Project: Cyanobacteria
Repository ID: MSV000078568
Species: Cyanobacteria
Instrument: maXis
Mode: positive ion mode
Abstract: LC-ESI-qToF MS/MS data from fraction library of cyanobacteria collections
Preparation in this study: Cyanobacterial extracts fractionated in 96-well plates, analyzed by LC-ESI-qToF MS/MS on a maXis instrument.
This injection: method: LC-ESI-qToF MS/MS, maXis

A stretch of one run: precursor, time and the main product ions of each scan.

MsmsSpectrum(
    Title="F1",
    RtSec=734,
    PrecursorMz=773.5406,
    moz=[158.964,226.951,351.227,362.923,430.913,467.275,491.273,498.902,499.909,566.899,605.265,771.486,771.568,773.530],
    ab=[36,57,21,23,46,45,20,25,12,21,15,100,17,88]
)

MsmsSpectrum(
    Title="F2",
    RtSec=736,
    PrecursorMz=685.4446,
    moz=[158.963,214.115,226.952,283.058,311.965,312.309,362.263,473.417,513.400,647.356,681.441,683.435,683.519,683.642],
    ab=[14,13,25,12,13,14,12,16,18,21,13,100,23,14]
)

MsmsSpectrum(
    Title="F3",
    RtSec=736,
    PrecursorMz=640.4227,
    moz=[129.989,195.100,203.075,226.954,283.262,310.304,311.295,388.268,501.952,576.395,637.476,637.538,638.553,638.617],
    ab=[59,58,86,76,54,55,56,69,59,67,64,79,99,100]
)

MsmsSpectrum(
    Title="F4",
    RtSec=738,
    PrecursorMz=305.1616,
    moz=[147.118,167.105,171.018,191.052,219.858,235.136,264.129,303.107,303.148,303.360,305.160],
    ab=[6,5,5,4,4,4,4,14,12,5,100]
)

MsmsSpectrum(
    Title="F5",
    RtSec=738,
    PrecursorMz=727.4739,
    moz=[119.054,163.033,211.207,226.948,248.201,295.074,470.280,685.436,686.342,686.442,687.445,698.539,725.535,727.464],
    ab=[9,15,9,10,9,9,9,57,10,21,12,11,28,100]
)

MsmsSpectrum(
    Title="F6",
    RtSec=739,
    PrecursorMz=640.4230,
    moz=[158.963,184.107,312.317,326.958,401.929,504.910,511.564,522.583,559.253,609.381,637.541,638.544,638.665,640.420],
    ab=[26,27,28,28,26,28,28,29,25,31,44,37,29,100]
)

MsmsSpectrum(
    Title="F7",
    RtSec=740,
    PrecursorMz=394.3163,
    moz=[141.822,145.042,158.964,190.986,195.123,196.794,197.798,226.958,275.748,337.727,362.237,379.289,382.315,394.313],
    ab=[2,2,4,3,2,2,2,5,3,2,2,3,2,100]
)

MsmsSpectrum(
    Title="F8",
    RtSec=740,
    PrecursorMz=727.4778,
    moz=[216.933,226.947,252.881,343.225,419.273,455.125,556.460,685.351,685.439,686.436,687.440,723.505,724.514,725.526],
    ab=[11,18,11,11,16,10,12,11,100,47,18,15,11,30]
)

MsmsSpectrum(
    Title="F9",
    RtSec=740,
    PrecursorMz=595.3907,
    moz=[164.139,240.263,282.320,283.262,296.333,327.207,497.273,525.290,538.591,551.598,593.332,593.385,593.513,595.384],
    ab=[13,9,10,18,10,10,9,27,13,11,13,18,36,100]
)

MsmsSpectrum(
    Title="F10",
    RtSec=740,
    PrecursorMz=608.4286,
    moz=[226.950,282.318,283.319,401.942,416.819,445.277,469.926,508.327,508.546,520.577,569.503,606.438,606.654,608.423],
    ab=[13,27,15,18,10,9,11,10,11,16,10,11,16,100]
)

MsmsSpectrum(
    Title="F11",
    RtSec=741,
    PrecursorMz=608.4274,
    moz=[221.131,226.951,282.314,284.295,401.940,430.927,508.543,521.590,563.891,573.336,588.368,605.421,606.658,606.895],
    ab=[50,38,100,50,54,40,43,38,37,38,39,79,43,35]
)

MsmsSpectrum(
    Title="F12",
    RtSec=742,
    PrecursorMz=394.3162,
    moz=[122.102,158.963,189.086,226.951,239.156,271.804,325.063,326.925,362.192,364.271,378.271,379.293,391.195,391.325],
    ab=[72,100,42,78,49,41,40,39,52,40,43,41,39,44]
)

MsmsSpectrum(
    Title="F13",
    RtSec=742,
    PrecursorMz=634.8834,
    moz=[158.964,226.952,294.933,362.927,363.946,419.245,430.915,431.907,474.305,475.314,498.906,587.445,587.475,632.438],
    ab=[38,100,25,63,30,20,63,25,22,41,36,22,26,21]
)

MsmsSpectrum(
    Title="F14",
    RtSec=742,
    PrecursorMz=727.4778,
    moz=[226.949,260.116,320.857,374.328,427.252,447.307,657.357,658.339,671.250,685.434,686.440,687.424,725.543,725.611],
    ab=[17,13,13,13,12,13,14,18,13,100,45,16,23,15]
)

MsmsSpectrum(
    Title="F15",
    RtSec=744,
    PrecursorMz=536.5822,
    moz=[165.017,197.974,200.949,203.180,205.088,265.965,266.987,268.298,285.296,449.222,492.552,518.514,534.346,536.586],
    ab=[20,24,23,21,26,27,47,24,25,27,51,21,29,100]
)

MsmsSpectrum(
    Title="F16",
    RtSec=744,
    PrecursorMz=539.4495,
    moz=[208.043,256.260,265.964,271.113,282.255,318.804,417.160,536.577,537.311,537.341,537.428,537.575,537.611,539.444],
    ab=[5,10,6,4,5,6,5,8,4,6,5,9,7,100]
)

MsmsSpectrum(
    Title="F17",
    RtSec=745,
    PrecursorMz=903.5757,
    moz=[226.953,362.925,531.238,564.255,565.267,591.263,592.264,607.261,625.264,634.881,702.866,770.856,901.545,901.623],
    ab=[100,36,27,25,35,72,27,31,44,28,41,59,56,25]
)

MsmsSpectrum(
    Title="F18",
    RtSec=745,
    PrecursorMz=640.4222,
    moz=[127.038,136.116,137.096,158.971,226.953,257.118,275.161,302.165,441.279,569.315,637.525,637.557,638.662,640.416],
    ab=[23,19,22,22,34,26,29,19,20,37,27,32,19,100]
)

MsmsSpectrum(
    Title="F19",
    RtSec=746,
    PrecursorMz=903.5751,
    moz=[226.952,362.929,430.911,503.243,564.255,591.263,592.268,625.264,626.274,702.870,851.509,884.554,886.547,901.547],
    ab=[100,30,24,22,31,47,25,32,30,31,26,25,26,83]
)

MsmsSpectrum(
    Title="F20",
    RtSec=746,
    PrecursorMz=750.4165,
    moz=[226.950,286.231,419.737,655.341,693.352,695.345,696.356,709.382,710.380,711.381,712.383,713.382,746.847,747.858],
    ab=[7,5,5,6,10,8,6,100,56,65,29,8,14,8]
)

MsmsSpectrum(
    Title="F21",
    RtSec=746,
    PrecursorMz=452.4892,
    moz=[175.034,216.921,220.112,228.233,228.262,256.269,284.302,325.771,370.832,385.227,437.428,442.928,449.277,452.483],
    ab=[7,8,6,14,8,7,7,6,7,7,7,8,9,100]
)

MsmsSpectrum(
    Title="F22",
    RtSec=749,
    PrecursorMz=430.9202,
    moz=[158.965,165.091,178.064,189.086,191.106,226.951,228.957,294.939,362.927,365.025,395.220,415.254,428.296,429.294],
    ab=[34,6,6,6,6,100,6,8,9,6,6,9,6,13]
)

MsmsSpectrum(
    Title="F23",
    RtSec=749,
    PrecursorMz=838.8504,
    moz=[158.963,226.951,265.962,294.937,356.302,362.927,414.306,430.919,498.907,559.436,566.886,702.862,770.852,771.485],
    ab=[31,100,8,8,8,17,9,17,8,11,26,28,8,17]
)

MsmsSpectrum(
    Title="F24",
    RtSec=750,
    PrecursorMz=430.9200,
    moz=[129.989,158.965,166.087,192.111,226.951,261.141,305.160,362.920,428.232,428.302,428.729,429.174,429.232,429.314],
    ab=[5,26,6,5,100,5,6,6,8,7,5,8,11,10]
)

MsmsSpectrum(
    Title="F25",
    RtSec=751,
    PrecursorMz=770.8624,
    moz=[158.964,226.951,265.971,339.351,362.926,417.001,430.917,473.071,498.900,498.957,566.888,567.890,634.869,635.880],
    ab=[37,100,9,8,22,10,26,8,33,8,18,13,20,10]
)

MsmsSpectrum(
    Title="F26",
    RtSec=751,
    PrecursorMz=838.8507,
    moz=[158.963,226.950,317.206,362.925,430.912,443.240,498.899,566.887,567.911,634.876,702.861,770.851,771.481,836.647],
    ab=[46,100,12,43,27,13,17,43,13,26,58,13,20,21]
)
